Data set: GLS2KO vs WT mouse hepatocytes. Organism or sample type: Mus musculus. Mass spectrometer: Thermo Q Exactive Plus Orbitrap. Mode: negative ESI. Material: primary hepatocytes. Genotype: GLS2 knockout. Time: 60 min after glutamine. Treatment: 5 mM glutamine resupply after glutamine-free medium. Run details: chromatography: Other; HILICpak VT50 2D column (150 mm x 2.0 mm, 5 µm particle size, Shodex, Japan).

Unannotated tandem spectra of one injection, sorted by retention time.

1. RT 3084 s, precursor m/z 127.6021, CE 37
50.360(78)
61.390(76)
67.289(75)
72.730(100)
86.666(70)
99.824(71)

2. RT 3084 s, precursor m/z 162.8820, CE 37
62.945(19)
66.322(20)
72.370(22)
83.805(21)
101.631(22)
114.300(21)
126.905(100)

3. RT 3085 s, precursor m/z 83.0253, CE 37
55.091(6)
71.589(25)
83.025(100)

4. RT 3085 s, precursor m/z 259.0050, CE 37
54.020(86)
68.996(100)
148.183(94)
150.040(95)
152.968(90)
206.792(89)

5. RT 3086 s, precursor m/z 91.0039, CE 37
64.424(54)
71.223(54)
72.268(100)
88.210(57)

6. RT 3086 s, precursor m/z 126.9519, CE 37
126.905(100)

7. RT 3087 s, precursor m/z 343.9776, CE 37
82.955(3)
98.949(100)
126.905(11)
210.189(3)

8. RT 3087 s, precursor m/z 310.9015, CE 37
74.159(18)
75.265(19)
83.797(17)
120.031(17)
126.905(100)
134.536(17)
154.651(17)
184.709(17)

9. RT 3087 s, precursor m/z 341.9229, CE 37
126.905(100)

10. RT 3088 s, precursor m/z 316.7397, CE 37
73.136(2)
126.905(20)
283.186(2)
316.740(100)

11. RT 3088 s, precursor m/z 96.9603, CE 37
56.121(6)
60.282(7)
96.960(100)

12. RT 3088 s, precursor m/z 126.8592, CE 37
126.905(100)
127.049(1)

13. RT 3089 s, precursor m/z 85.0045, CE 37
81.607(16)
85.005(100)

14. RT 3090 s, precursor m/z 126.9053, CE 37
126.905(100)
127.049(1)

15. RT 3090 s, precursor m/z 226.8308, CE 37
55.703(3)
59.454(3)
72.111(5)
75.683(3)
99.926(73)
199.652(3)
226.831(100)

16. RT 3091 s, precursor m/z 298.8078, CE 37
50.140(15)
56.764(13)
62.722(14)
72.412(20)
72.415(23)
99.581(14)
126.905(100)
139.295(14)
154.333(17)

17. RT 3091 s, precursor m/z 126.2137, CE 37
67.626(45)
88.839(48)
96.871(48)
126.211(100)

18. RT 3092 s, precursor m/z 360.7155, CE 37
71.099(7)
71.103(14)
95.015(3)
103.010(3)
126.905(71)
159.869(4)
196.110(3)
223.163(3)
360.716(100)

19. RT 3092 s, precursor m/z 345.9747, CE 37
55.051(8)
57.298(8)
76.629(11)
100.946(100)
101.519(10)
159.270(9)
186.754(8)
215.466(10)

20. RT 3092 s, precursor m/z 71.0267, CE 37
52.517(94)
52.998(100)
57.594(92)
58.704(100)

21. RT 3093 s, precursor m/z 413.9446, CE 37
66.740(3)
71.120(21)
74.044(3)
81.633(3)
95.139(3)
96.941(4)
97.389(7)
102.680(3)
126.905(100)
181.258(3)
339.601(3)

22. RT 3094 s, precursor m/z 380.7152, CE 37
126.905(100)
380.715(11)

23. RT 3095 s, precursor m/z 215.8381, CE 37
63.226(3)
72.287(6)
93.638(3)
117.183(2)
126.905(51)
138.421(2)
142.637(3)
154.855(2)
162.664(3)
215.838(100)

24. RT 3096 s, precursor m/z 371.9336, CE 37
126.905(100)

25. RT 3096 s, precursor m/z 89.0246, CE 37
75.104(38)
89.025(100)

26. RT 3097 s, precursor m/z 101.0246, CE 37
84.951(100)

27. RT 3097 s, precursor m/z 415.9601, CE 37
71.951(5)
119.095(2)
125.049(2)
126.905(100)
172.158(3)
325.005(2)
351.327(2)
363.152(3)

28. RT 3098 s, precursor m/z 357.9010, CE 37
66.909(7)
109.125(7)
124.079(6)
125.091(6)
126.905(100)
144.107(7)
267.741(7)

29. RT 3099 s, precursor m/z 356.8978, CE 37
126.905(100)

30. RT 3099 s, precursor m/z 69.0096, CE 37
59.194(22)
69.010(100)
